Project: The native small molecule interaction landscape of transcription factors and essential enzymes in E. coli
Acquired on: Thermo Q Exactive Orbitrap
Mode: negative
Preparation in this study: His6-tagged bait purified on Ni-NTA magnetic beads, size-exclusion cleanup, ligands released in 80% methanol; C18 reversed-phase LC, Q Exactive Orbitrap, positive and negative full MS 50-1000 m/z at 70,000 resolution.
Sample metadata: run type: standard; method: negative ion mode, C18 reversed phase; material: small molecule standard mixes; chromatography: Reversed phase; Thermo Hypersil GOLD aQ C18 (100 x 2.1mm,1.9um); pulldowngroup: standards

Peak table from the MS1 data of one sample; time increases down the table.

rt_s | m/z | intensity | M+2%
43 | 607.772 | 3.1e4 | -
43 | 380.895 | 2.6e4 | -
43 | 350.867 | 2.4e4 | -
43 | 274.061 | 2.4e4 | -
43 | 527.831 | 2.3e4 | -
43 | 241.057 | 2.0e4 | -
44 | 234.943 | 1.1e5 | -
44 | 592.810 | 7.0e4 | -
44 | 360.889 | 6.7e4 | -
44 | 460.836 | 4.6e4 | -
44 | 533.794 | 3.7e4 | -
44 | 319.933 | 2.7e4 | -
44 | 736.730 | 2.6e4 | -
44 | 482.841 | 2.3e4 | -
45 | 478.828 | 6.4e4 | -
45 | 274.903 | 5.6e4 | -
45 | 492.790 | 5.5e4 | -
45 | 436.004 | 5.0e4 | -
45 | 396.872 | 5.0e4 | -
45 | 400.839 | 4.6e4 | -
45 | 368.877 | 4.0e4 | -
45 | 249.927 | 4.0e4 | -
45 | 510.799 | 3.6e4 | -
45 | 389.999 | 3.5e4 | -
45 | 320.927 | 3.4e4 | -
45 | 535.823 | 3.3e4 | -
45 | 370.961 | 3.1e4 | -
45 | 464.847 | 3.1e4 | -
45 | 206.948 | 2.8e4 | -
45 | 395.876 | 2.8e4 | -
45 | 469.840 | 2.8e4 | -
45 | 572.780 | 2.6e4 | -
45 | 268.887 | 2.3e4 | -
45 | 575.815 | 2.3e4 | -
45 | 626.756 | 2.1e4 | -
45 | 398.852 | 1.9e4 | -
46 | 286.061 | 1.1e5 | -
46 | 332.945 | 8.6e4 | -
46 | 540.810 | 7.7e4 | -
46 | 490.829 | 7.4e4 | -
46 | 304.949 | 7.4e4 | -
46 | 350.887 | 6.5e4 | -
46 | 508.819 | 6.3e4 | -
46 | 384.854 | 5.9e4 | -
46 | 405.977 | 5.8e4 | -
46 | 392.087 | 5.3e4 | -
46 | 522.818 | 5.2e4 | -
46 | 288.972 | 4.9e4 | -
46 | 366.897 | 4.9e4 | -
46 | 621.992 | 4.9e4 | -
46 | 258.029 | 4.5e4 | -
46 | 426.848 | 4.4e4 | -
46 | 199.006 | 4.3e4 | -
46 | 378.863 | 4.3e4 | -
46 | 332.066 | 4.1e4 | -
46 | 416.019 | 3.9e4 | -
46 | 386.868 | 3.9e4 | -
46 | 412.849 | 3.7e4 | -
46 | 494.806 | 3.6e4 | -
46 | 652.003 | 3.4e4 | -
46 | 175.018 | 3.2e4 | -
46 | 606.015 | 3.0e4 | -
46 | 426.863 | 2.7e4 | -
46 | 342.878 | 2.6e4 | -
46 | 346.082 | 2.6e4 | -
46 | 560.833 | 2.5e4 | -
46 | 428.845 | 2.1e4 | -
46 | 248.959 | 2.0e4 | -
47 | 202.986 | 9.9e4 | -
47 | 451.982 | 8.4e4 | -
47 | 476.813 | 7.7e4 | -
47 | 252.916 | 5.9e4 | -
47 | 266.890 | 5.1e4 | -
47 | 522.044 | 4.3e4 | -
47 | 608.765 | 2.8e4 | -
47 | 456.840 | 2.0e4 | -
48 | 470.820 | 8.5e4 | -
48 | 444.822 | 2.5e4 | -
48 | 338.902 | 2.4e4 | -
48 | 528.825 | 2.3e4 | -
48 | 356.892 | 1.6e4 | -
49 | 170.023 | 8.8e4 | -
49 | 264.005 | 6.2e4 | -
49 | 442.826 | 6.2e4 | -
49 | 226.934 | 4.9e4 | -
49 | 306.047 | 4.7e4 | -
49 | 496.802 | 3.1e4 | -
50 | 327.033 | 9.8e4 | -
50 | 456.871 | 4.3e4 | -
50 | 458.887 | 4.1e4 | -
50 | 456.991 | 3.7e4 | -
50 | 558.835 | 3.6e4 | -
50 | 311.056 | 3.2e4 | -
50 | 356.923 | 2.3e4 | -
50 | 570.767 | 1.9e4 | -
50 | 359.956 | 1.9e4 | -
50 | 386.905 | 1.9e4 | -
51 | 257.034 | 9.0e4 | -
51 | 242.943 | 7.0e4 | -
51 | 376.878 | 6.3e4 | -
